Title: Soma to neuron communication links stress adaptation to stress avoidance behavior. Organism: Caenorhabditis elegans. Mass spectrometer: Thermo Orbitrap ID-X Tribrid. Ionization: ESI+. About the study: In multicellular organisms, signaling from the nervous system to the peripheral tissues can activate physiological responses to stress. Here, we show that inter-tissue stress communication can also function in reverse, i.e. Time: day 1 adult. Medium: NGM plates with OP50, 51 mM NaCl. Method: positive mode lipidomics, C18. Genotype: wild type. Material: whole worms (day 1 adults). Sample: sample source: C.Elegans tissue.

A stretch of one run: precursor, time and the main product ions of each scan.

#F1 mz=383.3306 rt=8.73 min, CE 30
(229.0767,26), (256.1991,27), (295.2542,23), (312.3255,24), (383.3312,100)

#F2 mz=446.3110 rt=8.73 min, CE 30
(59.5258,58), (64.5529,52), (88.1120,100), (88.6002,58), (98.3268,59), (189.9263,64), (243.0355,56)

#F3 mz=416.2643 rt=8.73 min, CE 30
(56.3433,49), (68.1636,44), (73.1405,46), (85.6762,42), (88.1119,100), (99.8938,44), (126.7137,44), (254.4475,46),
(263.3584,48)

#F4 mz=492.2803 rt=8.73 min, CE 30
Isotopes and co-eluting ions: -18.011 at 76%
(66.9238,88), (99.0434,86), (146.8443,78), (282.9114,100)

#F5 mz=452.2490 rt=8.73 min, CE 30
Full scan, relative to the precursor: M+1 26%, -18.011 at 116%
(53.8652,88), (56.1641,94), (160.9828,100)

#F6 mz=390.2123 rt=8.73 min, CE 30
(57.0700,13), (71.0854,16), (88.1120,12), (149.0232,100)

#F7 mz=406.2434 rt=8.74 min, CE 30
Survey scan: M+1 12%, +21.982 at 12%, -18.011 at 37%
(58.9831,87), (69.0257,85), (88.3417,100), (228.2970,88)

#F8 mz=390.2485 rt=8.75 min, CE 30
(71.0854,12), (149.0234,100), (164.8152,10), (167.0342,13), (214.8594,10), (220.9721,12)

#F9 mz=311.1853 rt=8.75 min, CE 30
(61.0466,85), (87.9400,81), (95.0984,100), (197.7666,79), (198.1846,76)

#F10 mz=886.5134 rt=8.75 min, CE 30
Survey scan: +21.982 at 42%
(112.9568,27), (119.0857,100), (177.1987,29), (181.1830,34), (184.0735,68), (338.1610,26), (427.2510,61), (454.5204,27),
(545.1777,26), (552.9639,26), (711.2788,36)

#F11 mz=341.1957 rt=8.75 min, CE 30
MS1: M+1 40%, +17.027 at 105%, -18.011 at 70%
(54.7085,95), (57.9920,94), (72.4931,98), (145.7383,100)

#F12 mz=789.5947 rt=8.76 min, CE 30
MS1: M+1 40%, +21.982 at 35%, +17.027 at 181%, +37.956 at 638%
(94.0258,19), (124.1055,20), (146.9819,85), (184.0734,100), (327.1964,23), (347.0587,21), (382.7892,22), (512.7145,23),
(585.4810,22), (607.4672,79), (683.6074,18), (731.4598,38)

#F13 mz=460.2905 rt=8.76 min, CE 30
(123.0817,78), (159.0652,100), (212.9745,78), (323.9761,73), (449.9668,66)

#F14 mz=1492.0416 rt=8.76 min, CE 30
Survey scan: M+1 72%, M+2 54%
(184.0733,100), (777.4294,9), (1234.4552,9)

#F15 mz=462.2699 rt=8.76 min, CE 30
(121.0097,100), (190.4359,94)

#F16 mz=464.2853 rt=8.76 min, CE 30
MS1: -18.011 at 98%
(51.8907,73), (104.6479,74), (173.5121,80), (205.3489,89), (254.2853,100), (340.8134,93)

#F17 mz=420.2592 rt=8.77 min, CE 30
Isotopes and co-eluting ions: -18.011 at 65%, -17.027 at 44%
(67.1365,96), (71.3280,97), (78.0540,91), (111.0584,88), (126.2890,85), (135.5829,76), (138.4088,91), (139.7123,81),
(141.4544,76), (173.7342,82), (240.5135,100)

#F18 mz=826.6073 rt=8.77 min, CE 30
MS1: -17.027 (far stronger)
(124.1194,5), (146.9824,5), (149.8841,5), (184.0731,100)

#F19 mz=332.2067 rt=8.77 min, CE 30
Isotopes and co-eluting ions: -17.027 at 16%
(57.3404,100), (63.8592,78), (78.9938,87), (113.7869,77), (160.1151,84), (166.0180,75), (251.6990,83)

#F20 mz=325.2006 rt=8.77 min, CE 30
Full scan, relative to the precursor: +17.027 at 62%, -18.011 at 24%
(69.6105,100), (78.2287,78), (80.1245,84), (208.5400,91)

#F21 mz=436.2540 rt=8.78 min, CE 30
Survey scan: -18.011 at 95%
(54.4379,88), (149.0239,100)

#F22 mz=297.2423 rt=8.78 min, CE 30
(68.4307,100), (135.5487,97), (137.5909,92), (153.8345,98), (245.6916,96)

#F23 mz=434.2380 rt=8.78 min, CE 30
(52.4751,92), (53.7534,80), (97.0647,100), (137.9287,89), (220.3457,79), (255.1177,82), (341.5749,78)

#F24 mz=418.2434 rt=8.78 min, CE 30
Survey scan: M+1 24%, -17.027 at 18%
(71.3058,97), (93.1801,86), (145.3303,100), (207.0367,83), (242.0536,87)

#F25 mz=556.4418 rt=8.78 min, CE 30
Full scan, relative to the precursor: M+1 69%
(89.0596,56), (133.0861,100), (334.3349,30), (379.9753,35)

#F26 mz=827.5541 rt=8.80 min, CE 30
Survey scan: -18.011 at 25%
(91.0545,4), (95.0855,6), (146.9814,75), (184.0732,45), (262.2532,5), (317.7927,5), (346.3058,5), (623.5035,17),
(645.4822,100), (769.4783,25)

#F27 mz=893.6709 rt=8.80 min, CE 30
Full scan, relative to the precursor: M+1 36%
(184.0736,100), (246.8745,29), (630.0880,26), (727.5045,27)

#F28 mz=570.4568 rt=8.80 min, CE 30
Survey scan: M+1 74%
(89.0600,87), (133.0860,100), (388.1031,37), (451.8597,30), (564.5325,36)

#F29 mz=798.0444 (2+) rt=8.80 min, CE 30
(184.0735,100), (185.0767,32), (186.0789,32), (372.6281,9), (632.1678,9), (866.0037,9), (1208.7313,9)

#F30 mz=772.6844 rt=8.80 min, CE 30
(84.0808,22), (105.9470,12), (123.1173,20), (184.0730,100), (185.0778,27), (186.0794,22), (202.1082,15), (426.3117,15),
(599.3837,15), (599.5029,15), (631.4684,15)

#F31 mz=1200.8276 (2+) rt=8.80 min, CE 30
(184.0732,100), (342.8685,8), (349.1381,11), (416.6346,8), (524.3122,18), (631.4723,24), (632.4790,20), (755.4690,13),
(793.5538,9), (815.5439,11), (2092.3020,10)

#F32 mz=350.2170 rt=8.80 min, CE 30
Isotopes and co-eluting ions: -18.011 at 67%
(62.3295,100), (184.4956,91), (197.0944,95), (289.7843,97), (301.0638,91)

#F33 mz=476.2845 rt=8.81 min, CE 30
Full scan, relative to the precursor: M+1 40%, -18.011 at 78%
(50.8526,95), (50.8764,85), (75.2580,89), (81.2663,100), (118.1468,96), (138.1602,96), (144.9307,95)

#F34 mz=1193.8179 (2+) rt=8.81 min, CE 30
(184.0727,100), (240.1503,18), (351.5197,16), (671.7054,18)

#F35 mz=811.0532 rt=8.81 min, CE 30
(86.0964,8), (124.9995,3), (146.9823,8), (157.1957,2), (184.0731,100), (185.0765,23), (186.0777,19), (187.0811,5),
(284.9708,2), (490.3281,4), (524.3159,6), (631.4719,7), (645.4850,3), (755.4688,3)

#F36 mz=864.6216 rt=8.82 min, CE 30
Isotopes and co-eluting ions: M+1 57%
(124.9995,4), (184.0731,100), (525.3057,3), (806.5834,5)

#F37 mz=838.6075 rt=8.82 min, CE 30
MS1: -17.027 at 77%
(89.9642,13), (178.8510,16), (181.0233,13), (184.0738,100)

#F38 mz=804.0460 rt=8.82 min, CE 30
(86.0961,8), (124.9994,2), (146.9817,9), (184.0426,2), (184.0732,100), (185.0773,2), (271.7529,1), (490.3320,2),
(524.3115,4), (620.4754,5), (631.4696,9), (632.4766,5), (744.4489,2), (755.4617,4), (756.4693,2)

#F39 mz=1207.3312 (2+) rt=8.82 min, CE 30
(184.0730,100), (185.0762,8), (490.3297,11), (524.3154,18), (525.3116,7), (526.3286,9), (631.4681,12), (632.4805,8),
(645.4794,8), (677.4105,6), (755.4614,7), (792.5554,9), (806.5641,6), (811.5443,6), (814.5406,11), (815.5340,9),
(1207.3358,6), (1483.3717,6)

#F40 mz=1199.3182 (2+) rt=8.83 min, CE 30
(184.0732,100), (229.6343,7), (428.8264,6), (440.9549,6), (524.3148,12), (605.2725,6), (631.4695,37), (632.4756,9),
(755.4656,18), (756.4612,8), (792.5522,15), (814.5357,29), (815.5405,16), (1320.4020,7)

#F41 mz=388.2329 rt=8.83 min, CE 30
(51.7380,82), (69.4231,68), (71.4781,87), (129.3743,79), (134.6983,87), (153.8018,100), (371.3735,84)

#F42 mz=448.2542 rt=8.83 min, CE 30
(176.8342,99), (309.0050,100), (400.7000,92), (436.1125,98)

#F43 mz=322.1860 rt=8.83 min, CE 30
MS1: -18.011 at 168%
(56.1461,79), (63.5558,100), (74.7883,71), (77.8540,78), (81.2380,79), (100.3434,90), (105.6807,83), (194.0900,75)

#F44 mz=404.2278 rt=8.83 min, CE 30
(54.0556,79), (69.9244,78), (81.9408,83), (142.1174,84), (225.8735,79), (231.1899,77), (245.9949,85), (260.7615,100)

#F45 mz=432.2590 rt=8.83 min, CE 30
(60.7518,98), (66.9698,95), (131.8054,89), (144.5660,100)

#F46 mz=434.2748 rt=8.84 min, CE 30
(53.8472,76), (55.4026,88), (70.8129,79), (74.4435,86), (92.1255,84), (101.2160,100), (117.7593,79), (149.7313,78),
(154.3855,89), (160.7273,77), (393.3037,80)

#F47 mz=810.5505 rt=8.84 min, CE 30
(86.0965,6), (87.0994,3), (102.9964,2), (124.9997,5), (146.9823,5), (184.0732,100), (185.0764,25), (186.0777,21),
(187.0817,5), (246.2359,2), (348.6539,2), (370.1535,2), (374.2903,2), (420.4353,2), (524.3108,3), (631.4652,3)

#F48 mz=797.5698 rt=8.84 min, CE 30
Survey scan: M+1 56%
(184.0732,100), (185.0764,32), (186.0782,45), (187.0811,13), (222.8163,5), (242.0396,5), (591.0146,5)

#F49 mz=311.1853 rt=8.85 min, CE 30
(52.3234,97), (64.0688,80), (67.3608,86), (89.4148,96), (90.9480,100), (111.2878,84), (195.5659,88)

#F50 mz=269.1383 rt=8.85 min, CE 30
(51.1896,88), (64.0941,100), (73.5419,97), (121.9514,98), (133.5015,95)

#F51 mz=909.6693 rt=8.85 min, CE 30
(184.0732,100), (292.1481,4), (301.0133,9), (302.0076,4), (524.3137,8), (525.3212,6), (792.5558,5)

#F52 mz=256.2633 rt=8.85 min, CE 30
(97.0811,16), (104.0450,15), (111.0446,18), (118.0948,15), (139.0758,16), (256.2633,100)

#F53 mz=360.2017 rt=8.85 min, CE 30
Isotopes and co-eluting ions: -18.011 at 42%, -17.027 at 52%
(53.3289,74), (102.7374,77), (160.2880,73), (188.3358,79), (276.9118,78), (349.3109,100)

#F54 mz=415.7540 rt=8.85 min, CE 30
(119.0857,48), (157.0726,42), (159.9695,40), (249.2418,41), (250.2470,38), (341.1788,100)

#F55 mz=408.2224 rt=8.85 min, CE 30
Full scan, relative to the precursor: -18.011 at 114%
(50.7014,74), (56.5650,93), (59.4448,76), (64.0978,100), (255.2607,96), (259.2206,76)

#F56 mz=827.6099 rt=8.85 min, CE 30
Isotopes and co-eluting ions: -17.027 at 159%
(146.9815,74), (184.0729,79), (623.5023,19), (645.4858,100), (769.4755,24)

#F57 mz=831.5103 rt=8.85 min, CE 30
(124.9996,2), (184.0732,100), (185.0766,8)

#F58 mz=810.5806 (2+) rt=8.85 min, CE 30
(184.0730,100), (331.5518,8), (490.3322,32), (524.3167,40), (525.3167,10), (626.3297,9), (655.8006,8), (830.4807,10)

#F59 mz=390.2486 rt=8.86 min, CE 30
(63.0542,19), (94.9257,21), (122.0293,18), (149.0235,100)

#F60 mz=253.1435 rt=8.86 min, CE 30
(100.6300,100), (221.1607,95)
